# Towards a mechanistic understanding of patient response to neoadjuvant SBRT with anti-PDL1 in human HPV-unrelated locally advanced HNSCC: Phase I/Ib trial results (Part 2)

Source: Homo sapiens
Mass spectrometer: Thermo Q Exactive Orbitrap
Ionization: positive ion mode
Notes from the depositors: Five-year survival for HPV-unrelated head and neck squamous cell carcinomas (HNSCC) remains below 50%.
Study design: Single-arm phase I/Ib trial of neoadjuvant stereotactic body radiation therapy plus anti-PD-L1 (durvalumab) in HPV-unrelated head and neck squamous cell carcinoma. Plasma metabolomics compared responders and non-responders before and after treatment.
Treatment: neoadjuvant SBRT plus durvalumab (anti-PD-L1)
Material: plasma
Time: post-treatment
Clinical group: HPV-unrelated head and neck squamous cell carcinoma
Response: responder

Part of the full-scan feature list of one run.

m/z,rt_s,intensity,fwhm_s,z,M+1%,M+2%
308.857,237,3.8e5,3,-,-,-
119.025,237,3.4e5,6,-,-,-
326.919,237,3.3e5,7,-,-,-
166.004,237,3.0e5,19,-,-,-
173.956,237,3.0e5,9,-,-,-
311.856,237,2.9e5,9,-,-,-
310.856,237,2.8e5,2,-,-,-
126.955,237,2.7e5,16,-,-,-
283.910,237,2.7e5,8,-,-,-
193.504,237,2.6e5,7,-,-,-
133.927,237,2.6e5,9,-,-,-
129.959,237,2.3e5,8,-,-,-
129.536,237,2.2e5,8,-,-,-
312.854,237,2.0e5,6,-,-,-
197.037,237,1.9e5,8,-,-,-
316.891,237,1.8e5,6,-,-,-
277.859,237,1.6e5,6,-,-,-
105.520,237,1.5e5,6,-,-,-
125.956,237,1.4e5,4,-,-,-
122.964,237,1.4e5,6,-,-,-
168.994,237,1.4e5,13,-,-,-
280.858,237,1.3e5,2,-,-,-
115.979,237,1.3e5,5,-,-,-
285.893,237,1.2e5,7,-,-,-
481.981,237,1.2e5,3,-,-,-
242.022,237,1.1e5,9,-,-,-
160.004,237,1.0e5,4,-,-,-
70.492,238,5.4e5,7,-,-,-
179.014,238,4.9e5,19,-,-,-
161.494,238,2.7e5,6,-,-,-
241.883,238,2.3e5,4,-,-,-
119.523,238,2.2e5,5,-,-,-
142.962,238,1.9e5,8,-,-,-
89.002,238,1.3e5,3,-,-,-
169.983,238,1.3e5,2,-,-,-
67.996,238,1.1e5,8,-,-,-
173.953,238,9.1e4,4,-,-,-
90.007,238,5.1e5,7,-,-,-
96.961,238,3.9e5,5,-,-,-
119.957,238,1.7e5,8,-,-,-
302.920,238,1.3e5,13,-,-,-
167.982,238,1.3e5,14,-,-,-
112.956,238,1.1e5,12,-,-,-
290.886,239,5.4e5,9,-,-,-
287.979,239,3.8e5,8,-,-,-
193.989,239,2.4e5,12,-,-,-
181.993,239,1.9e5,7,-,-,-
92.006,239,1.8e5,6,-,-,-
319.889,239,1.8e5,9,-,-,-
184.946,239,1.6e5,6,-,-,-
169.006,239,1.6e5,9,-,-,-
187.981,239,1.5e5,6,-,-,-
183.982,239,1.4e5,3,-,-,-
151.996,239,1.3e5,12,-,-,-
172.991,239,1.3e5,4,-,-,-
212.011,239,1.3e5,10,-,-,-
340.905,239,1.1e5,6,-,-,-
178.026,239,1.1e5,8,-,-,-
95.973,239,1.1e5,8,-,-,-
99.012,239,5.4e5,10,-,-,-
96.960,239,4.1e5,1,-,-,-
125.972,239,4.0e5,22,-,-,-
145.985,239,3.9e5,21,-,-,-
322.882,239,3.6e5,7,-,-,-
313.928,239,2.9e5,5,-,-,-
247.943,239,2.3e5,9,-,-,-
201.991,239,1.9e5,7,-,-,-
169.002,239,1.8e5,14,-,-,-
275.938,239,1.5e5,8,-,-,-
190.967,239,1.5e5,7,-,-,-
202.509,239,1.4e5,14,-,-,-
189.489,239,1.3e5,3,-,-,-
105.954,239,1.3e5,14,-,-,-
176.492,239,1.1e5,4,-,-,-
288.891,239,1.1e5,5,-,-,-
101.011,239,1.1e5,3,-,-,-
347.012,239,1.1e5,14,-,-,-
124.978,239,6.1e4,2,-,-,-
304.891,239,3.9e5,15,-,-,-
197.001,239,3.4e5,7,-,-,-
99.010,239,2.9e5,8,-,-,-
179.991,239,1.3e5,11,-,-,-
113.515,239,1.1e5,3,-,-,-
159.993,239,7.1e4,3,-,-,-
133.033,240,4.7e5,3,-,-,-
114.967,240,4.0e5,9,-,-,-
327.918,240,1.6e5,5,-,-,-
109.989,240,1.5e5,5,-,-,-
102.066,240,1.1e5,8,-,-,-
187.988,240,8.4e4,2,-,-,-
292.887,240,7.6e4,3,-,-,-
238.004,240,7.4e4,4,-,-,-
168.999,240,5.6e5,20,-,-,-
131.035,240,4.2e5,3,-,-,-
139.963,240,3.5e5,9,-,-,-
299.912,240,3.5e5,10,-,-,-
175.492,240,3.4e5,6,-,-,-
168.484,240,3.0e5,3,-,-,-
196.993,240,2.9e5,22,-,-,-
147.970,240,2.7e5,4,-,-,-
145.035,240,2.6e5,18,-,-,-
289.889,240,2.4e5,12,-,-,-
332.911,240,2.1e5,7,-,-,-
91.008,240,2.1e5,6,-,-,-
234.956,240,1.7e5,7,-,-,-
193.999,240,1.6e5,7,-,-,-
94.545,240,1.5e5,5,-,-,-
329.006,240,1.5e5,7,-,-,-
96.011,240,1.0e5,4,-,-,-
130.035,240,1.0e5,2,-,-,-
135.992,240,3.2e5,14,-,-,-
131.022,240,1.0e5,6,-,-,-
114.518,241,1.4e5,2,-,-,-
165.994,241,1.2e5,16,-,-,-
109.969,241,7.6e4,3,-,-,-
116.967,241,7.0e4,3,-,-,-
87.004,241,1.3e5,6,-,-,-
170.981,241,1.0e5,11,-,-,-
105.091,241,1.9e5,26,-,-,-
291.884,241,6.8e4,3,-,-,-
276.896,242,2.3e5,8,-,-,-
235.973,242,1.1e5,10,-,-,-
280.858,242,7.7e4,2,-,-,-
91.507,242,3.5e5,7,-,-,-
147.984,242,1.6e5,13,-,-,-
295.896,242,1.6e5,11,-,-,-
240.987,242,8.7e4,23,-,-,-
78.999,242,8.5e4,6,-,-,-
184.010,242,8.0e4,3,-,-,-
96.961,242,3.9e5,10,-,-,-
184.961,242,1.1e5,16,-,-,-
286.906,242,8.9e4,6,-,-,-
228.986,242,8.5e4,4,-,-,-
115.979,242,7.0e4,3,-,-,-
96.515,243,1.1e5,9,-,-,-
296.861,243,1.4e5,10,-,-,-
217.954,243,1.4e5,7,-,-,-
89.002,243,9.9e4,3,-,-,-
181.996,243,8.4e4,3,-,-,-
137.964,243,8.3e4,4,-,-,-
113.007,243,7.4e4,7,-,-,-
176.958,243,6.6e4,3,-,-,-
294.862,243,3.9e5,11,-,-,-
133.033,243,2.7e5,4,-,-,-
169.997,243,2.0e5,22,-,-,-
138.991,243,1.8e5,6,-,-,-
267.901,244,1.6e5,16,-,-,-
258.886,244,9.4e4,5,-,-,-
252.070,244,4.4e5,13,-,-,-
204.024,244,1.7e5,12,-,-,-
169.484,244,1.1e5,9,-,-,-
144.043,244,8.5e4,17,-,-,-
331.006,244,8.2e4,6,-,-,-
109.969,244,7.4e4,3,-,-,-
105.016,244,6.9e4,3,-,-,-
210.024,244,4.1e5,16,-,-,-
79.498,244,2.7e5,10,-,-,-
138.480,244,2.0e5,11,-,-,-
188.998,244,1.5e5,13,-,-,-
166.476,244,1.0e5,6,-,-,-
95.060,244,6.8e4,3,-,-,-
283.263,244,5.0e4,3,-,-,-
224.076,245,3.6e5,13,-,-,-
127.967,245,3.5e5,18,1,18,-
117.028,245,2.4e5,5,-,-,-
192.990,245,1.1e5,16,-,-,-
169.983,245,1.0e5,4,-,-,-
164.001,245,7.2e4,3,-,-,-
244.997,245,7.2e4,4,-,-,-
125.964,245,2.2e5,16,-,-,-
87.004,245,8.4e4,8,-,-,-
338.908,245,6.7e4,6,-,-,-
97.969,245,5.2e5,6,-,-,-
197.992,245,3.7e5,9,-,-,-
307.889,245,3.0e5,19,-,-,-
217.998,245,1.3e5,13,-,-,-
159.965,245,1.1e5,17,-,-,-
250.075,245,7.1e4,4,-,-,-
325.937,245,5.1e4,2,-,-,-
188.512,246,1.6e5,5,-,-,-
297.861,246,1.5e5,19,-,-,-
205.045,246,1.4e5,9,-,-,-
163.998,246,1.2e5,17,-,-,-
167.991,246,1.0e5,5,-,-,-
191.993,246,9.4e4,14,-,-,-
109.515,246,9.1e4,4,-,-,-
191.978,246,8.8e4,12,-,-,-
176.991,246,7.7e4,2,-,-,-
238.004,246,7.0e4,14,-,-,-
133.033,246,3.5e5,2,-,-,-
70.492,246,2.2e5,6,-,-,-
210.009,246,7.0e4,12,-,-,-
94.547,246,6.7e4,3,-,-,-
347.918,246,6.5e4,2,-,-,-
101.011,246,5.6e4,3,-,-,-
73.532,246,5.3e4,2,-,-,-
161.003,246,1.6e5,15,-,-,-
114.518,246,8.4e4,4,-,-,-
152.047,246,7.3e4,3,-,-,-
306.891,247,2.6e5,15,-,-,-
241.998,247,1.2e5,17,-,-,-
315.929,247,1.2e5,19,-,-,-
164.995,247,1.0e5,15,-,-,-
75.935,247,7.3e4,5,-,-,-
105.963,247,6.7e4,3,-,-,-
315.852,247,6.6e4,3,-,-,-
156.966,247,2.0e5,20,-,-,-
189.980,247,1.6e5,15,-,-,-
189.997,247,1.5e5,5,-,-,-
159.962,247,6.4e4,16,-,-,-
277.965,247,6.2e4,12,-,-,-
162.002,247,1.7e5,16,-,-,-
98.984,247,1.1e5,30,-,-,-
306.916,247,9.5e4,17,-,-,-
193.965,247,8.6e4,4,-,-,-
101.011,248,7.8e4,3,-,-,-
214.003,249,2.5e5,21,-,-,-
303.883,249,1.3e5,17,-,-,-
205.086,249,6.0e4,3,-,-,-
185.115,250,1.4e5,21,-,-,-
230.982,250,8.5e4,15,-,-,-
184.485,250,6.4e4,4,-,-,-
279.894,250,1.2e5,34,-,-,-
243.985,250,7.6e4,20,-,-,-
190.967,250,6.1e4,8,-,-,-
187.959,250,5.9e4,4,-,-,-
190.050,250,5.4e4,14,-,-,-
189.959,251,2.5e5,16,-,-,-
191.956,251,8.1e4,13,-,-,-
116.015,251,6.3e4,3,-,-,-
314.853,251,6.3e4,4,-,-,-
164.006,251,5.9e4,7,-,-,-
298.942,251,5.7e4,3,-,-,-
203.971,251,5.7e4,3,-,-,-
354.285,251,5.2e4,3,-,-,-
135.926,251,4.8e4,2,-,-,-
339.907,251,4.8e4,2,-,-,-
105.016,251,4.2e4,4,-,-,-
278.896,251,1.3e5,13,-,-,-
156.981,251,1.2e5,11,-,-,-
236.938,251,9.4e4,17,-,-,-
121.971,251,8.0e4,14,-,-,-
120.025,251,2.4e5,2,-,-,-
180.034,251,5.9e4,12,-,-,-
141.951,251,5.2e4,5,-,-,-
179.991,252,6.8e4,12,-,-,-
121.023,252,6.3e4,3,-,-,-
271.894,252,5.6e4,9,-,-,-
209.003,252,4.8e4,5,-,-,-
252.936,252,4.3e4,4,-,-,-
136.022,252,4.6e4,7,-,-,-
91.507,253,1.5e5,7,-,-,-
305.919,253,1.1e5,10,-,-,-
227.015,253,6.4e4,5,-,-,-
123.532,253,5.0e4,3,-,-,-
90.008,253,1.7e5,3,-,-,-
169.086,253,4.3e4,2,-,-,-
332.004,254,4.3e4,4,-,-,-
142.123,254,5.4e4,6,-,-,-
159.006,254,4.7e4,10,-,-,-
280.892,254,4.6e4,3,-,-,-
322.949,254,4.2e4,12,-,-,-
236.956,255,9.6e4,20,-,-,-
228.013,255,6.3e4,5,-,-,-
308.897,255,3.7e4,2,-,-,-
317.899,255,3.6e4,3,-,-,-
129.953,255,4.4e4,2,-,-,-
187.931,256,4.4e4,5,-,-,-
203.971,256,4.4e4,3,-,-,-
111.055,257,5.1e4,3,-,-,-
145.960,257,4.9e4,3,-,-,-
128.971,257,4.3e4,4,-,-,-
314.854,257,4.2e4,7,-,-,-
127.075,257,4.6e4,8,-,-,-
209.946,257,3.8e4,5,-,-,-
146.961,258,3.8e4,5,-,-,-
90.008,258,7.6e4,3,-,-,-
136.062,258,3.8e4,5,-,-,-
165.994,258,3.8e4,4,-,-,-
115.087,258,3.4e4,3,-,-,-
173.984,259,4.0e4,5,-,-,-
224.128,259,4.1e4,2,-,-,-
194.096,259,4.8e4,6,-,-,-
187.126,260,3.5e4,2,-,-,-
274.902,260,3.0e4,2,-,-,-
110.522,261,5.3e5,2,-,-,-
90.008,261,5.5e4,5,-,-,-
187.981,262,4.0e4,13,-,-,-
209.946,262,3.1e4,2,-,-,-
142.123,262,3.8e4,4,-,-,-
72.044,263,3.2e4,3,-,-,-
305.018,263,3.0e4,2,-,-,-
100.013,263,2.2e5,25,-,-,-
126.103,264,1.4e5,18,-,-,-
298.859,264,4.2e4,4,-,-,-
140.082,264,5.4e4,33,-,-,-
311.856,264,4.1e4,1,-,-,-
217.954,264,3.9e4,5,-,-,-
238.004,264,3.7e4,13,-,-,-
73.065,264,3.2e4,3,-,-,-
111.092,264,6.4e4,19,-,-,-
187.931,264,4.6e4,9,-,-,-
212.944,264,4.0e4,5,-,-,-
114.066,264,3.5e4,5,-,-,-
86.084,264,3.4e4,13,-,-,-
143.118,264,3.1e4,2,-,-,-
110.522,265,3.7e5,3,-,-,-
117.965,265,6.0e4,16,-,-,-
241.998,265,4.5e4,13,-,-,-
70.065,265,3.9e4,22,-,-,-
173.956,265,3.8e4,5,-,-,-
307.899,265,3.7e4,4,-,-,-
210.009,265,3.5e4,3,-,-,-
146.961,265,3.4e4,5,-,-,-
94.065,265,3.2e4,6,-,-,-
129.979,265,4.4e4,26,-,-,-
159.965,265,4.2e4,9,-,-,-
173.081,265,3.5e4,8,-,-,-
128.971,266,4.0e4,14,-,-,-
199.180,266,3.4e4,6,-,-,-
344.014,266,3.2e4,4,-,-,-
322.887,266,4.3e4,2,-,-,-
127.075,267,5.0e4,4,-,-,-
112.076,267,3.7e4,4,-,-,-
135.945,267,2.6e4,3,-,-,-
187.126,267,3.2e4,2,-,-,-
317.900,267,2.8e4,3,-,-,-
298.859,268,2.8e4,4,-,-,-
172.152,268,2.8e4,6,-,-,-
135.080,268,2.9e4,10,-,-,-
232.154,268,2.9e4,2,-,-,-
252.943,268,2.5e4,3,-,-,-
128.071,269,3.5e4,3,-,-,-
142.123,269,3.1e4,2,-,-,-
136.062,269,3.0e4,5,-,-,-
81.053,269,2.6e4,4,-,-,-
79.997,269,4.7e4,14,-,-,-
159.084,269,2.8e4,5,-,-,-
123.117,269,2.8e4,4,-,-,-
159.962,270,4.3e4,9,-,-,-
241.216,270,3.1e4,2,-,-,-
99.014,270,1.9e5,3,-,-,-
109.022,270,1.7e5,4,-,-,-
215.010,270,4.1e4,4,-,-,-
190.050,270,3.8e4,2,-,-,-
127.087,270,3.2e4,3,-,-,-
114.066,270,3.0e4,4,-,-,-
125.060,270,3.0e4,5,-,-,-
305.017,270,2.9e4,2,-,-,-
223.096,271,3.4e4,3,-,-,-
201.991,272,3.6e4,6,-,-,-
282.910,272,2.8e4,3,-,-,-
98.955,272,3.7e4,17,-,-,-
344.014,272,3.3e4,4,-,-,-
179.093,272,6.2e4,19,-,-,-
305.967,273,2.8e4,10,-,-,-
132.048,273,3.0e4,4,-,-,-
181.122,274,2.9e4,3,-,-,-
234.956,274,2.7e4,2,-,-,-
109.022,274,1.2e5,3,-,-,-
199.180,274,3.3e4,5,-,-,-
304.921,274,2.8e4,7,-,-,-
157.122,275,3.9e4,12,-,-,-
144.024,275,2.7e4,6,-,-,-
228.232,275,2.6e4,5,-,-,-
185.154,276,3.7e4,20,-,-,-
147.952,276,3.6e4,7,-,-,-
192.968,276,3.0e4,5,-,-,-
101.096,276,3.0e4,7,-,-,-
83.085,276,2.7e4,6,-,-,-
142.123,276,3.9e4,5,-,-,-
173.977,276,3.5e4,13,-,-,-
230.982,276,3.5e4,3,-,-,-
173.117,276,3.3e4,8,-,-,-
146.961,276,3.3e4,6,-,-,-
97.040,276,3.2e4,6,-,-,-
139.039,276,3.0e4,4,-,-,-
209.154,276,2.8e4,6,-,-,-
99.014,277,1.5e5,4,-,-,-
153.127,277,3.4e4,5,-,-,-
137.096,277,3.7e4,29,-,-,-
99.014,278,1.3e5,14,-,-,-
193.999,278,2.7e4,2,-,-,-
109.022,278,9.4e4,8,-,-,-
151.075,278,3.1e4,8,-,-,-
121.028,278,2.4e4,5,-,-,-
123.117,278,2.9e4,6,-,-,-
112.076,278,2.7e4,3,-,-,-
79.997,279,3.8e4,6,-,-,-
147.076,279,3.7e4,16,-,-,-
123.080,279,3.6e4,4,-,-,-
128.971,279,3.5e4,5,-,-,-
354.285,279,3.0e4,5,-,-,-
129.053,279,3.0e4,12,-,-,-
129.055,279,2.3e4,3,-,-,-
88.023,279,3.5e4,9,-,-,-
106.520,279,3.9e4,6,-,-,-
228.232,279,2.6e4,2,-,-,-
150.014,279,2.4e4,4,-,-,-
165.091,280,2.2e4,3,-,-,-
